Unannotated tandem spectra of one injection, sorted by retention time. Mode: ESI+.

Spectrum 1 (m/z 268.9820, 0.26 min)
136.062 999
138.054 228
137.063 148
164.072 100
110.071 96
267.136 67
181.099 66
138.093 48
171.048 41
96.081 40
122.062 39
140.070 38
267.107 37
152.073 35

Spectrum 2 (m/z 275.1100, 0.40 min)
215.093 999
200.072 260
275.111 249
216.097 201
138.090 150
230.081 121
147.091 100
84.044 77
136.073 75
231.086 75
163.085 68
219.111 66
175.087 60
237.127 56

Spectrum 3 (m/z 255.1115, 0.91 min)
160.076 999
161.080 144
115.053 98
132.081 63
122.059 53
98.099 52
133.061 51
253.158 48
191.119 43
189.101 39
117.059 34
173.085 34
137.042 32
121.074 31

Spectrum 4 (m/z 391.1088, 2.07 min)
195.087 999
138.066 132
196.090 110
163.039 73
273.028 25

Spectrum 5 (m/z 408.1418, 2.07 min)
241.076 999
232.072 747
217.070 485
320.106 260
195.087 193
204.063 148
166.044 139
144.036 114
175.051 113
287.067 107
235.079 106
153.043 104
210.077 96
223.068 85

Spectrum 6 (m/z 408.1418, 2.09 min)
241.077 999
232.072 711
217.070 410
320.107 281
204.062 148
195.088 144
223.066 108
166.045 107
235.079 103
287.066 95
175.049 95
194.080 88
153.042 88
273.051 67

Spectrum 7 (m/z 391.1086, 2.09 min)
195.087 999
138.066 137
196.090 102
163.038 48

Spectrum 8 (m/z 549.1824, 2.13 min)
195.088 999
163.039 260
196.090 108
138.066 33
164.043 25

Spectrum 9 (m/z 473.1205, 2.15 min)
315.061 999
163.038 623
297.050 567
84.960 342
195.088 265
316.067 127
429.075 110
273.030 103
279.040 95
102.971 85
145.030 81
298.052 75
135.045 59
231.019 57

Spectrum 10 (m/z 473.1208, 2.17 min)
315.061 999
163.039 666
297.049 433
195.088 357
84.961 270
316.062 124
429.071 122
279.041 111
273.028 89
411.059 84
287.068 65
249.028 61
231.020 61
298.053 57

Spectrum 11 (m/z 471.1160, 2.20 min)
315.060 999
163.039 769
297.051 437
195.088 310
84.961 256
429.069 139
316.067 130
273.029 121
411.059 106
164.042 89
102.970 86
145.028 60
393.049 57
231.017 56

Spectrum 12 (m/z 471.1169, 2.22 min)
315.062 999
163.039 827
195.088 595
297.051 583
84.961 344
429.071 193
273.027 164
411.059 156
102.970 135
135.046 130
279.041 106
164.040 86
196.088 83
231.016 81

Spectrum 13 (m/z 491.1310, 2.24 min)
195.087 999
163.039 497
273.030 165
269.032 114
196.091 103
443.105 91
287.065 86
411.057 81
429.070 79
138.067 76
145.029 75
164.044 67
365.079 55
357.073 54

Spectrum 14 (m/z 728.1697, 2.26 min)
377.084 999
163.039 331
378.087 102
355.104 36
215.053 34
164.042 33
185.021 21
379.091 21

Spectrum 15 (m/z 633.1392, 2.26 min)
429.070 999
163.038 230
411.057 191
273.029 173
393.045 159
430.074 158
447.079 134
457.068 109
439.050 107
377.086 90
449.102 87
255.017 84
195.090 81
231.014 76

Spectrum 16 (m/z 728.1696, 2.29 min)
377.085 999
163.039 389
378.088 129
355.101 42
164.042 34
359.069 32
215.055 32

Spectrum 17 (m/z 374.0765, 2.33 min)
163.038 999
135.044 268
145.028 223
255.018 150
117.035 121
164.038 91
273.030 87
143.002 80
237.003 75
249.029 68
215.052 67
333.030 53
185.025 52

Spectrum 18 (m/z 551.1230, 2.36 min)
195.087 999
163.039 877
196.092 117
429.077 80
177.054 48
164.044 40

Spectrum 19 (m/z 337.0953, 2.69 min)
163.039 999
181.049 173
145.029 120
111.045 115
135.045 86
164.042 85
335.166 31
117.034 25

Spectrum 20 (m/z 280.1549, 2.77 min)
221.081 999
177.055 540
145.027 321
222.085 125
178.054 113
206.057 68
221.044 57
280.158 52
223.085 50
192.065 49
190.082 48
232.135 47
109.054 44
117.036 39

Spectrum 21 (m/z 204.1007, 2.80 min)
204.102 999
160.074 187
185.072 155
161.081 107
120.082 91
148.076 88
110.062 87
123.070 85
175.083 83
122.059 81
159.091 72
133.053 68
202.089 64
134.059 61

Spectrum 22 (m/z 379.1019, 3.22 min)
163.038 999
135.046 152
189.056 140
164.040 121
145.028 114
204.065 84
331.117 82
313.109 73
199.058 72
139.034 66
377.165 63
111.044 63
117.032 61
195.086 58

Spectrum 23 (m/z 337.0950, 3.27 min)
163.039 999
145.029 164
135.045 129
120.081 87
164.042 78
232.097 70
117.032 60
139.040 52
177.057 43
335.109 35
312.154 34
111.046 33
173.099 31
317.124 30

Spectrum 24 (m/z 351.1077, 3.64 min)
177.054 999
145.029 434
178.058 135
149.061 99
195.067 94
111.043 90
349.161 84
163.039 67
146.032 51
120.083 43
349.125 43
175.088 43
137.059 42
307.149 40

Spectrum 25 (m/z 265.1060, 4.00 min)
137.059 999
222.076 180
142.123 136
119.050 130
138.062 93
91.055 89
163.039 57
135.089 54
105.070 48
175.105 47
147.082 47
148.074 47
221.081 47
223.083 45

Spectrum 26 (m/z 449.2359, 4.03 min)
449.235 999
378.201 494
255.067 161
265.116 158
379.207 144
447.192 118
332.192 106
246.116 103
447.233 78
360.192 76
446.213 68
174.055 66
247.107 61
231.110 55

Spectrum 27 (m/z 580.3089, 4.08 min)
197.128 999
452.250 759
225.122 659
407.229 549
183.114 441
228.134 354
211.106 216
453.253 177
339.166 165
563.280 162
163.040 133
408.234 130
577.263 128
296.195 117

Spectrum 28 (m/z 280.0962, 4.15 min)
212.070 999
169.050 589
280.097 183
213.075 139
137.058 81
170.054 62
278.119 59
252.100 58
234.093 57
141.057 52
239.092 52
199.085 38
238.127 35
172.077 35

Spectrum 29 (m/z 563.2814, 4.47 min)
197.129 999
183.113 438
225.124 245
339.167 186
563.280 178
407.230 162
163.039 160
228.130 140
452.253 136
155.120 113
86.097 109
211.108 100
561.241 99
561.197 97

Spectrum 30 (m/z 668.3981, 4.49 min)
425.203 999
397.208 702
538.290 409
312.118 338
86.098 244
426.206 225
622.032 215
398.212 136
539.283 111
163.037 107
510.295 84
284.123 78
666.232 71
651.369 65

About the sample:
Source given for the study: food metagenome
Mass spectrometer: maXis
Preparation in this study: Standard ethanol extraction; C18 reversed-phase UHPLC; Bruker maXis Impact QTOF, positive polarity data-dependent LC-MS/MS.
Study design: Global FoodOmics survey of fruit and vegetable metabolomes from many different foods, extracted with ethanol and profiled by untargeted LC-MS/MS. Each food item is a separate sample, with blanks and a standard mix as controls.
Material: AA Kenyan coffee beans raw
Extract: ethanol
Method: dilution 1x
Title: GFOP - Food - Plate16 fruit/veg
MassIVE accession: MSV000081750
